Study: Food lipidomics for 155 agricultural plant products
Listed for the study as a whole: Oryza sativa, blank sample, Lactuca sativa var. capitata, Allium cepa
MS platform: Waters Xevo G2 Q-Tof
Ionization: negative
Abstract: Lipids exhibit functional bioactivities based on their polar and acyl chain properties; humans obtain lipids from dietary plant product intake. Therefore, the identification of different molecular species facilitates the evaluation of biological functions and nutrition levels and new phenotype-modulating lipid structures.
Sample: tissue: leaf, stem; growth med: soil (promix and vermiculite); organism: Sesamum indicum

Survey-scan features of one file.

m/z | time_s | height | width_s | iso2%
219.851 | 787 | 4.4e2 | 2 | -
144.880 | 788 | 2.0e2 | 2 | -
219.843 | 788 | 4.5e2 | 4 | -
141.869 | 789 | 1.4e2 | 3 | -
182.842 | 789 | 1.3e2 | 2 | -
109.041 | 789 | 5.8e2 | 2 | -
123.061 | 789 | 1.6e2 | 3 | -
107.024 | 789 | 2.3e2 | 2 | -
169.878 | 789 | 2.0e2 | 3 | -
137.007 | 790 | 3.6e2 | 2 | -
322.712 | 790 | 7.0e2 | 1 | -
142.883 | 790 | 2.6e2 | 1 | -
191.026 | 790 | 3.0e2 | 3 | -
324.711 | 791 | 3.1e2 | 4 | -
160.837 | 791 | 2.7e2 | 2 | -
134.867 | 791 | 2.0e2 | 4 | -
180.927 | 791 | 1.3e2 | 2 | -
100.937 | 791 | 1.2e2 | 2 | -
146.962 | 791 | 2.0e2 | 2 | -
221.843 | 791 | 5.5e2 | 4 | -
320.718 | 792 | 3.8e2 | 6 | -
130.969 | 792 | 2.4e2 | 2 | -
182.835 | 793 | 3.4e2 | 2 | -
142.884 | 793 | 1.7e2 | 4 | -
322.719 | 793 | 3.1e2 | 3 | -
123.054 | 794 | 2.3e2 | 2 | -
199.943 | 794 | 1.4e2 | 2 | -
303.947 | 794 | 1.8e2 | 2 | -
210.950 | 794 | 1.6e2 | 2 | -
132.869 | 795 | 2.5e2 | 1 | -
111.011 | 795 | 2.1e2 | 2 | -
134.864 | 795 | 2.1e2 | 2 | -
324.717 | 795 | 2.2e2 | 3 | -
257.822 | 796 | 1.9e2 | 2 | -
162.841 | 796 | 1.9e2 | 3 | -
144.881 | 797 | 2.1e2 | 3 | -
322.713 | 797 | 3.1e2 | 5 | -
134.865 | 797 | 3.6e2 | 1 | -
168.886 | 797 | 1.9e2 | 3 | -
160.836 | 797 | 1.4e2 | 3 | -
